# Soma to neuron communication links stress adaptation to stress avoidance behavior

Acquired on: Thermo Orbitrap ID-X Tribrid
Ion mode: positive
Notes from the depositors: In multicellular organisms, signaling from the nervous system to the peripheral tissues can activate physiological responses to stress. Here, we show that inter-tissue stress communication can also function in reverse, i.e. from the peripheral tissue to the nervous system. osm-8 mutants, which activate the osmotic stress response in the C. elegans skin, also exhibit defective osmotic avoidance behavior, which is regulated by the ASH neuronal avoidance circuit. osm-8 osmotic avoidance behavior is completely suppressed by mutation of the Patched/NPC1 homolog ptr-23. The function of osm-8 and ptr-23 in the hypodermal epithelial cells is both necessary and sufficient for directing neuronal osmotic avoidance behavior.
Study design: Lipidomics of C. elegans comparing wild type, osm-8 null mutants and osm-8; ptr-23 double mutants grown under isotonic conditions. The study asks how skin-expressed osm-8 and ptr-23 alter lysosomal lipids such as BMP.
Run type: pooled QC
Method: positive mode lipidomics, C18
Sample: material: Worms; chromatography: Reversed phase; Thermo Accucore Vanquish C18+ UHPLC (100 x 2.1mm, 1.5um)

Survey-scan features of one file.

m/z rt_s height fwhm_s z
608.3924 215 6.9e5 12 -
712.4145 215 5.4e5 12 2
884.5282 215 4.5e5 40 1
614.4839 215 4.2e5 17 1
746.4603 215 2.8e5 11 -
446.3476 215 2.2e5 8 -
1423.8209 215 2.0e5 6 -
314.2690 215 1.8e5 8 -
411.3105 215 1.5e5 9 -
646.4078 217 1.7e6 14 1
650.4028 217 9.1e5 8 1
664.4193 217 7.9e5 8 1
892.5323 217 6.5e5 40 1
894.5485 217 5.4e5 40 1
604.3610 217 5.3e5 11 1
748.4753 217 3.4e5 9 -
528.4622 217 3.2e5 6 -
426.3941 217 2.5e5 37 -
810.4917 217 2.1e5 24 -
337.3101 217 2.1e5 18 -
456.4047 217 1.8e5 44 -
860.5275 217 1.8e5 27 -
407.3520 217 1.8e5 15 -
552.3288 217 1.7e5 9 -
405.5243 217 1.6e5 14 -
405.2739 217 1.6e5 12 -
744.4444 217 1.6e5 20 -
844.4963 217 1.5e5 29 -
948.5448 217 1.5e5 32 -
788.4709 217 1.4e5 30 -
447.3104 218 1.3e6 8 1
570.4576 218 5.8e5 12 1
724.4554 218 3.1e5 9 -
888.5242 218 2.8e5 26 1
381.3362 218 2.7e5 41 -
926.5381 218 2.0e5 52 -
398.3629 218 1.5e5 21 -
674.4020 218 1.5e5 40 -
540.0289 220 1.2e6 14 3
690.4339 220 1.0e6 9 1
844.5400 220 8.7e5 8 2
902.5389 220 8.3e5 32 -
874.5226 220 6.7e5 26 1
674.4396 220 5.3e5 14 -
312.3624 220 4.5e5 6 -
619.7465 220 4.1e5 9 3
828.5028 220 2.3e5 40 1
346.2952 220 1.7e5 6 -
500.4311 220 1.6e5 35 -
483.6466 221 1.2e6 14 3
563.3641 221 7.8e5 6 3
726.4710 221 7.1e5 14 1
526.4313 221 6.9e5 23 1
929.1154 221 4.2e5 8 2
396.3472 221 3.6e5 15 -
872.5288 221 2.5e5 35 -
867.5211 221 2.4e5 40 -
566.3447 221 2.2e5 11 -
914.5387 221 2.1e5 14 -
932.5492 221 2.1e5 18 1
604.4004 221 1.8e5 12 -
744.4805 221 1.8e5 30 -
706.4285 221 1.6e5 11 -
397.3311 221 1.5e5 116 -
790.4867 221 1.5e5 9 -
251.2369 223 9.5e5 12 1
351.2894 223 7.0e5 15 1
886.5438 223 5.1e5 41 1
812.5074 223 3.6e5 26 1
772.4757 223 3.2e5 12 1
842.5173 223 2.7e5 37 1
636.4251 223 2.3e5 12 -
716.3562 223 2.0e5 8 -
484.4360 223 1.7e5 55 -
381.2999 224 1.7e6 8 1
659.2872 224 1.6e6 8 1
695.3583 224 1.4e6 8 1
868.5331 224 8.8e5 46 1
890.5163 224 8.2e5 27 1
517.3844 224 7.0e5 8 -
850.5229 224 6.9e5 17 1
312.2897 224 6.0e5 6 -
710.3945 224 5.5e5 6 -
399.3101 224 4.9e5 8 -
903.5424 224 4.4e5 32 1
502.3737 224 3.2e5 11 -
546.4364 224 2.8e5 8 -
438.3937 224 2.6e5 15 -
756.4810 224 2.5e5 8 -
696.3795 224 2.4e5 6 -
854.5183 224 2.4e5 24 -
784.4756 224 2.0e5 30 -
800.5073 224 2.0e5 38 -
363.2377 224 1.9e5 11 -
728.4496 224 1.8e5 27 -
443.3347 224 1.7e5 15 -
368.3159 224 1.6e5 12 -
824.5074 224 1.5e5 37 -
622.4088 226 7.9e5 8 -
722.4601 226 5.1e5 8 -
466.3290 226 5.0e5 6 -
830.5181 226 4.8e5 46 -
866.5174 226 4.4e5 41 -
736.4754 226 4.1e5 8 -
353.3050 226 2.9e5 23 -
900.5593 226 2.6e5 32 -
265.2526 226 2.2e5 6 -
890.5399 226 2.0e5 38 -
874.5450 226 1.9e5 27 -
512.4304 226 1.6e5 32 -
1448.9253 227 1.3e6 14 1
558.3529 227 1.2e6 6 -
321.2424 227 1.1e6 9 1
492.3683 227 1.0e6 8 1
315.2529 227 9.3e5 6 -
283.2631 227 7.7e5 8 -
638.4028 227 5.9e5 6 -
320.2584 227 5.5e5 8 -
698.4388 227 5.4e5 17 1
469.2924 227 4.6e5 8 -
464.3368 227 3.5e5 8 -
592.3604 227 3.4e5 14 -
505.3637 227 3.2e5 6 -
786.4912 227 2.6e5 14 -
682.7701 227 2.4e5 12 -
362.9870 227 2.4e5 12 -
882.0620 227 2.3e5 11 -
750.4706 227 2.1e5 9 -
588.3769 227 1.8e5 11 -
717.4533 227 1.7e5 14 -
293.2839 227 1.6e5 9 -
742.4651 227 1.5e5 26 -
630.3762 227 1.5e5 15 -
1279.7787 229 1.7e6 8 1
338.3417 229 5.6e5 11 -
818.4964 229 5.5e5 9 1
876.5391 229 4.7e5 34 1
427.2640 229 4.5e5 8 3
626.0535 229 2.9e5 12 3
356.3522 229 2.9e5 11 -
841.5420 229 2.7e5 41 -
716.5513 229 2.3e5 11 -
656.3905 229 2.2e5 12 -
898.5437 229 2.1e5 26 -
732.4814 229 1.9e5 9 -
423.3831 229 1.8e5 53 -
468.4410 229 1.6e5 67 -
873.5332 229 1.5e5 49 -
428.3733 231 1.6e6 8 1
688.4551 231 6.7e5 11 1
415.3205 231 4.5e5 8 -
939.0779 231 4.3e5 14 2
644.3921 231 3.8e5 12 -
916.5546 231 3.7e5 40 1
888.5620 231 2.8e5 41 2
831.5216 231 2.3e5 47 -
896.5629 231 2.2e5 24 -
712.4548 232 6.4e5 18 -
856.5334 232 5.6e5 56 1
407.2555 232 5.5e5 8 -
704.4498 232 4.5e5 12 1
354.3366 232 3.9e5 9 -
730.4654 232 3.8e5 9 1
672.5255 232 3.3e5 11 -
692.4494 232 2.7e5 8 -
470.3242 232 2.6e5 8 -
577.3607 232 2.4e5 6 -
594.3764 232 2.3e5 8 -
706.4658 232 1.8e5 14 -
1023.1500 232 1.5e5 12 2
660.4234 234 8.5e5 17 1
838.5230 234 5.9e5 17 1
796.9872 234 4.0e5 6 2
628.4995 234 3.9e5 9 -
454.3890 234 3.5e5 8 -
826.5232 234 3.0e5 33 1
650.4394 234 2.9e5 14 -
299.2580 234 2.1e5 9 -
675.4429 234 1.8e5 26 -
788.5072 234 1.6e5 30 -
1069.6816 235 5.2e5 8 -
535.3443 235 4.6e5 9 -
938.5767 235 4.2e5 12 -
444.4047 235 3.8e5 8 -
858.5498 235 3.2e5 24 1
794.4972 235 3.0e5 18 1
593.0493 235 2.1e5 14 -
816.5015 235 1.8e5 43 -
918.5691 235 1.6e5 50 -
828.5388 237 5.3e5 15 1
584.4733 237 5.3e5 11 1
854.0031 237 4.4e5 9 2
803.9951 237 3.2e5 11 2
256.2635 237 2.6e5 67 -
820.5124 237 2.4e5 26 -
714.1391 237 1.9e5 9 -
569.6712 237 1.6e5 6 3
986.1317 238 5.4e5 6 2
657.7568 238 5.3e5 6 3
832.5338 238 3.1e5 47 1
